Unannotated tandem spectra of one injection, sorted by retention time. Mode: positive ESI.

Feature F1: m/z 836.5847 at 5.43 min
{"peak_list": [[778.5356, 1.00], [836.5869, 0.32], [184.0728, 0.10]]}

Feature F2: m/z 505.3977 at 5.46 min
{"peak_list": [[505.3999, 1.00], [59.0632, 0.50], [470.3718, 0.12], [487.3264, 0.04], [115.0877, 0.03], [445.3571, 0.03], [417.3627, 0.03], [371.3174, 0.03]]}

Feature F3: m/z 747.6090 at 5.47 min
{"peak_list": [[689.5572, 1.00], [747.5981, 0.98], [184.0733, 0.47]]}

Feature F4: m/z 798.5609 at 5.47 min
{"peak_list": [[798.5580, 1.00], [391.2869, 0.15], [184.0730, 0.10], [149.0235, 0.03], [754.5442, 0.02], [167.0337, 0.01], [279.1593, 0.01], [713.5359, 0.01], [615.4854, 0.01], [776.5203, 0.01]]}

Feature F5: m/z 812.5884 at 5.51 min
{"peak_list": [[754.5352, 1.00], [812.5878, 0.24], [184.0732, 0.12]]}

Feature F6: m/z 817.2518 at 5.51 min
{"peak_list": [[730.5355, 1.00], [817.2605, 0.10], [219.1740, 0.10], [184.0728, 0.10], [800.5174, 0.07], [179.1065, 0.06]]}

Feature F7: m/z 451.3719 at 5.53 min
{"peak_list": [[352.3568, 1.00], [451.3674, 0.86], [59.0629, 0.15], [409.3307, 0.15], [433.4253, 0.11], [321.2511, 0.10], [100.1154, 0.09], [165.0934, 0.04]]}

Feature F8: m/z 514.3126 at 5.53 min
{"peak_list": [[514.3188, 1.00], [415.2078, 0.13], [413.2633, 0.11], [88.1147, 0.11], [100.1128, 0.10], [119.0850, 0.06], [497.4655, 0.04], [415.2205, 0.03], [88.0780, 0.03], [55.0590, 0.02]]}

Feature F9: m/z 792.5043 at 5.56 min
{"peak_list": [[184.0725, 1.00], [490.2862, 0.15], [733.4090, 0.14], [705.5203, 0.09], [734.5633, 0.09], [734.5327, 0.07], [733.4426, 0.07], [409.1755, 0.06], [512.2726, 0.05], [431.2112, 0.05]]}

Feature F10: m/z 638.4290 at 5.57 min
{"peak_list": [[638.4303, 1.00], [621.3075, 0.28], [88.1137, 0.25], [509.1866, 0.05], [565.2437, 0.05], [88.0772, 0.01], [453.1225, 0.01]]}

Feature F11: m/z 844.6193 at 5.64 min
{"peak_list": [[757.5547, 1.00], [756.5482, 0.15], [184.0733, 0.13], [59.0629, 0.06]]}

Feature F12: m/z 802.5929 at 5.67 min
{"peak_list": [[219.1737, 1.00], [220.1773, 0.70], [785.5259, 0.43], [743.4603, 0.09], [619.4662, 0.08], [729.4639, 0.08], [203.1431, 0.04]]}

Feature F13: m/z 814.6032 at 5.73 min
{"peak_list": [[756.5520, 1.00], [814.6025, 0.26], [184.0734, 0.13]]}

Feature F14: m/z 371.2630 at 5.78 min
{"peak_list": [[371.2641, 1.00], [362.2601, 0.31], [162.9473, 0.29], [222.0204, 0.12], [264.2667, 0.11], [118.9208, 0.05], [184.0704, 0.04], [239.1363, 0.04], [129.0579, 0.03], [101.0585, 0.02], [136.9350, 0.02], [135.9261, 0.02], [82.0609, 0.02], [152.1113, 0.01]]}

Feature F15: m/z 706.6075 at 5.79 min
{"peak_list": [[184.0736, 1.00], [185.0767, 0.46], [186.0781, 0.38], [688.5721, 0.06], [187.0812, 0.06]]}

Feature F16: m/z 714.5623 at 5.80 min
{"peak_list": [[703.5724, 1.00], [666.4800, 0.37], [184.0735, 0.36], [573.4870, 0.28], [542.4894, 0.18], [704.5812, 0.11]]}

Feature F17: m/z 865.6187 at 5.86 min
{"peak_list": [[807.5701, 1.00], [865.6266, 0.44], [847.6183, 0.13], [782.5675, 0.10], [184.0733, 0.10], [806.5681, 0.06]]}

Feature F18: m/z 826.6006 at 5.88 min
{"peak_list": [[826.5917, 1.00], [768.5494, 0.95], [184.0729, 0.19]]}

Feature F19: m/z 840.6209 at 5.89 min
{"peak_list": [[782.5650, 1.00], [840.6144, 0.27], [184.0730, 0.11]]}

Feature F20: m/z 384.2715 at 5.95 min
{"peak_list": [[384.2723, 1.00], [375.2676, 0.24], [162.9469, 0.22], [262.2532, 0.12], [222.0213, 0.07], [118.9217, 0.03], [184.0741, 0.02], [86.0992, 0.02], [136.9329, 0.02], [264.2675, 0.01], [322.2431, 0.01], [253.1586, 0.01], [369.2690, 0.01], [240.0296, 0.01]]}

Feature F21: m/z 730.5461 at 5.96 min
{"peak_list": [[184.0733, 1.00], [185.0759, 0.48], [712.5823, 0.18], [125.0006, 0.08], [728.2596, 0.08]]}

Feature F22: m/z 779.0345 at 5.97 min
{"peak_list": [[754.5335, 1.00], [752.5702, 0.95], [751.5684, 0.83], [184.0738, 0.80], [595.4687, 0.55], [720.4683, 0.44], [692.5009, 0.41], [753.5726, 0.39], [719.4609, 0.33], [596.4724, 0.31], [729.5945, 0.21], [695.4607, 0.21], [693.4924, 0.20], [568.5063, 0.18]]}

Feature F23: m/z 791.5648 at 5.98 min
{"peak_list": [[733.5562, 1.00], [184.0733, 0.16], [754.5337, 0.12], [732.5541, 0.10], [370.3534, 0.07], [369.3517, 0.05]]}

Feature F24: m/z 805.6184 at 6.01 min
{"peak_list": [[805.6119, 1.00], [184.0742, 0.19], [746.4819, 0.07], [622.4885, 0.05], [782.5707, 0.03], [732.5545, 0.02], [600.5056, 0.02], [621.4807, 0.01], [787.6263, 0.01]]}

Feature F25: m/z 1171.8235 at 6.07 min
{"peak_list": [[1171.8396, 1.00], [806.5662, 0.86], [732.5530, 0.36], [828.5571, 0.16], [184.0723, 0.12], [807.5654, 0.12], [754.5323, 0.10], [770.5720, 0.09], [804.5582, 0.09], [829.5355, 0.07], [729.5831, 0.07], [731.6143, 0.06], [730.5951, 0.06], [755.5479, 0.06]]}

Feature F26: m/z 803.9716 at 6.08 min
{"peak_list": [[783.5673, 1.00], [782.5671, 0.83], [184.0729, 0.69], [784.5702, 0.43], [745.4716, 0.11], [621.4852, 0.10], [185.0783, 0.07], [758.5525, 0.04]]}

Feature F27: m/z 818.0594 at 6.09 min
{"peak_list": [[807.5709, 1.00], [806.5667, 0.93], [759.5706, 0.47], [184.0735, 0.47], [760.5718, 0.16], [808.5611, 0.15], [645.4837, 0.13], [769.4722, 0.12], [770.4819, 0.12], [646.4891, 0.10], [804.5508, 0.08], [782.5725, 0.06], [758.5616, 0.05], [808.6112, 0.04]]}

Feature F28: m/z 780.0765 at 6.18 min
{"peak_list": [[759.5720, 1.00], [758.5637, 0.65], [760.5728, 0.55], [184.0731, 0.46], [721.4766, 0.17], [597.4840, 0.13], [185.0761, 0.06]]}

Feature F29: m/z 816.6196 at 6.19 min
{"peak_list": [[758.5658, 1.00], [816.6104, 0.27], [184.0729, 0.14]]}

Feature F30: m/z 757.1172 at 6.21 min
{"peak_list": [[184.0727, 1.00], [185.0753, 0.14], [732.5353, 0.06]]}

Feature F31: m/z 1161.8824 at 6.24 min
{"peak_list": [[758.5628, 1.00], [808.5825, 0.39], [782.5620, 0.20], [759.5637, 0.18], [780.5441, 0.17], [781.5489, 0.14], [806.5596, 0.10], [184.0732, 0.10], [783.5669, 0.09], [807.5673, 0.07], [784.5753, 0.07], [760.5757, 0.05], [785.5754, 0.05]]}

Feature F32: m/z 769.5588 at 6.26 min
{"peak_list": [[758.5658, 1.00], [184.0735, 0.46], [721.4785, 0.12], [580.5358, 0.10], [600.5063, 0.10], [597.4831, 0.10], [759.5713, 0.07], [185.0758, 0.05]]}

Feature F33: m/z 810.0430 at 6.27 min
{"peak_list": [[184.0735, 1.00], [185.0765, 0.19], [125.0002, 0.05]]}

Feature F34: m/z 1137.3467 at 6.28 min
{"peak_list": [[758.5692, 1.00], [759.5518, 0.14], [184.0730, 0.14], [732.5377, 0.09], [808.5936, 0.04]]}

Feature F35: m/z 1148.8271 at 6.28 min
{"peak_list": [[758.5652, 1.00], [758.5941, 0.26], [780.5438, 0.24], [759.5851, 0.24], [784.5799, 0.15], [721.4794, 0.13], [184.0752, 0.09], [785.5725, 0.08], [781.5527, 0.08], [746.5745, 0.07], [810.5844, 0.05], [786.6022, 0.05], [1129.1067, 0.04], [785.6048, 0.04]]}

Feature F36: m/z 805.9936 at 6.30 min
{"peak_list": [[785.5858, 1.00], [184.0732, 0.74], [784.5810, 0.69], [786.5832, 0.50], [747.4908, 0.28], [623.4987, 0.22], [601.5146, 0.06], [185.0764, 0.05]]}

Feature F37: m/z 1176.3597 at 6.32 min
{"peak_list": [[784.5801, 1.00], [785.5864, 0.16], [808.5774, 0.07], [184.0738, 0.06], [759.5649, 0.06], [809.5823, 0.05], [786.5835, 0.05], [782.5618, 0.04]]}

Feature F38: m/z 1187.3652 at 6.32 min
{"peak_list": [[806.5613, 1.00], [784.5814, 0.87], [1187.3486, 0.74], [808.5817, 0.33], [807.5646, 0.23], [785.5848, 0.19], [782.5642, 0.16], [809.5833, 0.14], [184.0733, 0.11], [758.5685, 0.07], [830.5596, 0.07], [747.4955, 0.07], [831.5681, 0.05], [746.5559, 0.05]]}

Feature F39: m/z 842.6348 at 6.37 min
{"peak_list": [[784.5822, 1.00], [842.6315, 0.25], [184.0736, 0.12]]}

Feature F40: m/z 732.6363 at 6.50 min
{"peak_list": [[184.0730, 1.00], [185.0762, 0.32], [714.5954, 0.09]]}

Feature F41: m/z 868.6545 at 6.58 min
{"peak_list": [[810.5973, 1.00], [868.6452, 0.29], [184.0732, 0.11]]}

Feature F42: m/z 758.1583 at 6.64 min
{"peak_list": [[184.0731, 1.00], [185.0760, 0.06]]}

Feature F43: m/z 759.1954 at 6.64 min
{"peak_list": [[184.0731, 1.00], [185.0762, 0.17]]}

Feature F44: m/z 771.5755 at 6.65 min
{"peak_list": [[184.0734, 1.00], [760.5818, 0.80], [185.0767, 0.14], [723.4896, 0.11], [599.4979, 0.07], [761.5831, 0.06]]}

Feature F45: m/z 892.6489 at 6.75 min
{"peak_list": [[834.5959, 1.00], [892.6539, 0.29], [184.0725, 0.11], [832.5616, 0.09], [810.5822, 0.07], [608.3212, 0.05], [526.3359, 0.04]]}

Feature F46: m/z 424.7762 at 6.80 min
{"peak_list": [[343.1965, 1.00], [424.7825, 0.38], [323.2303, 0.10], [342.1142, 0.08], [163.0174, 0.05]]}

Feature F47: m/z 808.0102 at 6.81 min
{"peak_list": [[787.6005, 1.00], [786.5974, 0.73], [788.6031, 0.45], [184.0729, 0.44], [749.5064, 0.09], [625.5139, 0.06], [185.0755, 0.04]]}

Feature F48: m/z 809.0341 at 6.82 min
{"peak_list": [[184.0733, 1.00], [749.5075, 0.49], [625.5138, 0.42], [750.5082, 0.27], [786.5966, 0.23], [788.6053, 0.18], [626.5194, 0.18], [787.6030, 0.17], [603.5309, 0.12], [789.6092, 0.11], [146.9831, 0.05]]}

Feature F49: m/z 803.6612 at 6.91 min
{"peak_list": [[803.6555, 1.00], [745.5900, 0.53], [184.0730, 0.24], [744.5822, 0.04], [413.2607, 0.03]]}

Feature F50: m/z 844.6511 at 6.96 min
{"peak_list": [[786.5987, 1.00], [184.0728, 0.15], [745.5560, 0.06], [604.5385, 0.05]]}

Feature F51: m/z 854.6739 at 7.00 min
{"peak_list": [[796.6182, 1.00], [184.0729, 0.12], [812.6067, 0.06]]}

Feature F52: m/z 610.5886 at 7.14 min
{"peak_list": [[610.5851, 1.00], [575.4972, 0.17], [59.0636, 0.13], [534.5245, 0.06], [313.2679, 0.04], [369.3522, 0.03], [593.4973, 0.03], [338.2807, 0.02], [312.2699, 0.02], [592.5775, 0.02], [339.2896, 0.02], [608.6315, 0.01], [552.5549, 0.01], [312.2594, 0.01]]}

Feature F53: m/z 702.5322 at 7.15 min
{"peak_list": [[702.5423, 1.00], [339.2903, 0.24], [364.2616, 0.12], [561.5253, 0.12], [313.2710, 0.08], [311.2556, 0.07], [392.2949, 0.07], [390.2774, 0.05], [462.2986, 0.03], [684.5264, 0.01], [279.2660, 0.01]]}

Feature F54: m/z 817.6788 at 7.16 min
{"peak_list": [[817.6742, 1.00], [759.6264, 0.32], [184.0734, 0.24], [758.5085, 0.02], [676.5306, 0.02], [799.6697, 0.02], [774.5085, 0.01]]}

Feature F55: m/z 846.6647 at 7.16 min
{"peak_list": [[788.6119, 1.00], [184.0730, 0.13]]}

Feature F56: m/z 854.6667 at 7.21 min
{"peak_list": [[796.6158, 1.00], [854.6716, 0.32], [184.0731, 0.11], [753.5579, 0.06]]}

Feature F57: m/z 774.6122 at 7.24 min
{"peak_list": [[184.0732, 1.00], [731.4931, 0.58], [633.5168, 0.18], [185.0761, 0.15], [463.2171, 0.05]]}

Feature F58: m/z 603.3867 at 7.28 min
{"peak_list": [[88.1131, 1.00], [279.1064, 0.19], [88.0795, 0.19], [89.1180, 0.15], [526.2145, 0.11], [335.1730, 0.09], [213.1254, 0.06], [601.5513, 0.06], [89.1076, 0.05]]}

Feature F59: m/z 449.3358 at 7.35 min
{"peak_list": [[449.3368, 1.00], [59.0636, 0.64], [419.3114, 0.19], [350.3373, 0.10], [162.9487, 0.03]]}

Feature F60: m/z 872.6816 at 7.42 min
{"peak_list": [[814.6313, 1.00], [184.0735, 0.12]]}

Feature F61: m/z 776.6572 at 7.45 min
{"peak_list": [[776.6465, 1.00], [184.0731, 0.17], [733.5131, 0.06], [185.0764, 0.04], [186.0777, 0.02], [635.5339, 0.01], [385.2726, 0.01], [716.4617, 0.01], [613.5554, 0.01]]}

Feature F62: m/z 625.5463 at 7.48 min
{"peak_list": [[625.5452, 1.00], [534.5316, 0.15], [59.0636, 0.09], [608.5063, 0.05], [608.5760, 0.05], [100.1101, 0.02], [264.2591, 0.02], [88.1164, 0.01]]}

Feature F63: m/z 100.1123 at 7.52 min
{"peak_list": [[55.0580, 1.00], [83.0880, 0.88], [100.1141, 0.85]]}

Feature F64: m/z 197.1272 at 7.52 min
{"peak_list": [[197.1269, 1.00], [155.0811, 0.63], [113.0362, 0.33], [155.0944, 0.22], [155.9774, 0.09], [113.9523, 0.09], [113.0516, 0.09], [155.1159, 0.08], [125.1088, 0.08], [137.1046, 0.06], [154.9748, 0.04], [138.0634, 0.04], [114.0246, 0.04], [95.0659, 0.03]]}

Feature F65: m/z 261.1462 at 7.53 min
{"peak_list": [[98.9768, 1.00], [160.0395, 0.60], [99.9803, 0.45], [140.0011, 0.45], [141.0453, 0.37], [159.0312, 0.28], [244.1320, 0.25], [140.9930, 0.24], [159.9947, 0.20], [158.9978, 0.20], [201.0872, 0.18], [178.0922, 0.17], [244.0934, 0.15], [201.0662, 0.13]]}

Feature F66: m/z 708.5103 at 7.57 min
{"peak_list": [[708.5091, 1.00], [663.4511, 0.72], [607.3879, 0.37], [551.3277, 0.22], [495.2633, 0.17]]}

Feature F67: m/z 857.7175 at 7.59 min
{"peak_list": [[799.6610, 1.00], [184.0721, 0.16]]}

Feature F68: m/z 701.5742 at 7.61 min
{"peak_list": [[701.5779, 1.00], [603.5150, 0.40], [184.0723, 0.35], [666.4627, 0.28], [581.5470, 0.13], [59.0657, 0.06], [337.2722, 0.05]]}

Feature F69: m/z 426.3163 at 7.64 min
{"peak_list": [[426.3192, 1.00], [417.3123, 0.18], [264.2698, 0.12], [162.9459, 0.10], [222.0195, 0.06], [396.7740, 0.03], [404.3148, 0.03], [118.9225, 0.03], [100.1132, 0.02], [383.1632, 0.02], [240.0196, 0.01], [385.2295, 0.01], [184.0745, 0.01], [285.6876, 0.01]]}

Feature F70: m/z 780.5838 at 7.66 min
{"peak_list": [[780.5822, 1.00], [389.3048, 0.23], [392.2908, 0.12], [639.5709, 0.09], [721.4848, 0.03], [512.3065, 0.02], [597.4839, 0.02], [361.2703, 0.02], [466.3100, 0.01], [184.0740, 0.01], [307.2979, 0.01]]}

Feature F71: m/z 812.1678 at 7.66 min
{"peak_list": [[809.6484, 1.00], [810.6516, 0.87], [184.0731, 0.69], [812.1615, 0.65], [788.6673, 0.60], [787.6624, 0.55], [750.5739, 0.23], [751.5781, 0.19], [776.5935, 0.18], [626.5811, 0.16], [752.5803, 0.15], [777.5972, 0.14], [652.5981, 0.12], [627.5834, 0.12]]}

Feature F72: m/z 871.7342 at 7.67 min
{"peak_list": [[813.6813, 1.00], [871.7325, 0.18], [184.0732, 0.15]]}

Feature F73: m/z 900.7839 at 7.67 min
{"peak_list": [[813.6818, 1.00], [184.0729, 0.49], [842.6586, 0.04]]}

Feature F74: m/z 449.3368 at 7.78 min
{"peak_list": [[449.3365, 1.00], [59.0636, 0.61], [350.3423, 0.10], [419.3235, 0.09]]}

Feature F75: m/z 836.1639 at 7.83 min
{"peak_list": [[776.5911, 1.00], [652.5966, 0.76], [777.5939, 0.45], [653.6036, 0.26], [836.1646, 0.24]]}

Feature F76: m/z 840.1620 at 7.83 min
{"peak_list": [[840.1582, 1.00], [184.0732, 0.19], [782.5607, 0.12], [780.6088, 0.07], [781.5511, 0.05], [780.5856, 0.04], [810.6373, 0.04], [822.6817, 0.03], [656.6113, 0.03], [630.6086, 0.03], [781.6221, 0.02], [612.6075, 0.01], [124.9993, 0.01], [655.6266, 0.01]]}

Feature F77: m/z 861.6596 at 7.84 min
{"peak_list": [[803.6922, 1.00], [802.6008, 0.98], [678.6103, 0.67], [184.0733, 0.24], [824.6620, 0.16], [823.6457, 0.14], [774.6213, 0.12], [823.6802, 0.10], [654.6370, 0.10], [633.5683, 0.09], [802.5580, 0.09], [652.6025, 0.09], [816.6821, 0.09], [774.5856, 0.08]]}

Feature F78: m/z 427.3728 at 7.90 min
{"peak_list": [[185.1165, 1.00], [100.1116, 0.56], [102.1303, 0.26], [315.1710, 0.25], [139.1073, 0.22], [427.3745, 0.19], [88.1140, 0.18], [340.1772, 0.17], [83.0842, 0.17], [203.1257, 0.13], [162.9408, 0.12]]}

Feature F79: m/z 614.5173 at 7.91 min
{"peak_list": [[579.5217, 1.00], [340.2930, 0.29], [314.2761, 0.28], [341.2941, 0.22], [315.2786, 0.17], [313.2735, 0.17], [339.2885, 0.13], [597.5307, 0.09], [578.5209, 0.05]]}

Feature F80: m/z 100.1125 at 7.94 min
{"peak_list": [[55.0580, 1.00], [83.0879, 0.87], [100.1147, 0.79], [53.0419, 0.05]]}

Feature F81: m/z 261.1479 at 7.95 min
{"peak_list": [[98.9751, 1.00], [140.0007, 0.37], [99.9786, 0.30], [200.0568, 0.29], [141.0031, 0.24], [160.0373, 0.23], [159.0318, 0.23], [158.9979, 0.22], [159.9916, 0.15], [141.0379, 0.12], [71.9538, 0.08], [220.1039, 0.06], [160.0491, 0.05], [159.0388, 0.05]]}

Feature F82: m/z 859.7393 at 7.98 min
{"peak_list": [[801.6802, 1.00], [184.0726, 0.20], [800.5300, 0.06], [758.5712, 0.05]]}

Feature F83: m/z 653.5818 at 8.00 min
{"peak_list": [[653.5773, 1.00], [59.0640, 0.24], [635.6165, 0.12], [88.1137, 0.03], [618.5458, 0.02], [380.2955, 0.02], [577.5762, 0.02], [576.5743, 0.01], [100.1145, 0.01]]}

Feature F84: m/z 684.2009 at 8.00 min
{"peak_list": [[684.2006, 1.00], [429.0884, 0.30], [341.0168, 0.19], [355.0688, 0.13], [221.0840, 0.05], [281.0505, 0.03], [207.0323, 0.03], [266.9966, 0.02], [400.9830, 0.02], [147.0642, 0.01], [295.1025, 0.01], [489.0523, 0.01]]}

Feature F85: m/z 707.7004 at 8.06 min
{"peak_list": [[707.6984, 1.00], [602.5848, 0.25], [88.1139, 0.23], [620.5909, 0.09], [590.5887, 0.05], [262.2549, 0.05], [584.5710, 0.03], [630.6035, 0.02], [608.6035, 0.02], [278.2881, 0.01], [620.6178, 0.01], [59.0636, 0.01], [264.2684, 0.01]]}

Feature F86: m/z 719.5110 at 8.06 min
{"peak_list": [[602.5858, 1.00], [620.5965, 0.39], [262.2536, 0.24], [659.4952, 0.09], [584.5767, 0.09], [321.2089, 0.05]]}

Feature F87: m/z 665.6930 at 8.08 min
{"peak_list": [[630.5499, 1.00], [665.6860, 0.62], [602.5827, 0.34], [648.5604, 0.26], [366.3072, 0.21], [339.2929, 0.20], [365.3047, 0.19], [578.5861, 0.19], [620.5949, 0.18], [88.1137, 0.17], [340.2906, 0.13], [367.3224, 0.09], [262.2517, 0.08], [338.2725, 0.06]]}

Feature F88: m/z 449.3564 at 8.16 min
{"peak_list": [[59.0633, 1.00], [419.3369, 0.26], [410.3325, 0.16], [350.3382, 0.15]]}

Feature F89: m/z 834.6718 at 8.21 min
{"peak_list": [[361.2729, 1.00], [474.3691, 0.97], [693.6151, 0.69], [805.1319, 0.10], [484.2800, 0.10], [184.0732, 0.07], [816.6244, 0.06], [632.6240, 0.06], [614.6197, 0.04]]}

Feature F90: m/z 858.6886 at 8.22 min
{"peak_list": [[858.6805, 1.00], [837.6750, 0.16], [838.6803, 0.14], [815.6924, 0.08], [184.0727, 0.08], [816.6992, 0.06], [385.2743, 0.04], [778.6025, 0.03], [717.6097, 0.03], [815.5773, 0.03], [799.6167, 0.03], [779.6058, 0.03], [474.3697, 0.03], [793.5469, 0.02]]}

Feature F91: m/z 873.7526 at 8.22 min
{"peak_list": [[815.6963, 1.00], [873.7468, 0.23], [184.0730, 0.14]]}

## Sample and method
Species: Homo sapiens
Clinical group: healthy control
Material: plasma
Treatment: rest
Method: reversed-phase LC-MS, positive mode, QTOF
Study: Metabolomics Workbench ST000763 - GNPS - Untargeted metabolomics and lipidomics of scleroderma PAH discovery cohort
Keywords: Metabolomics Workbench, ST000763, MS analysis
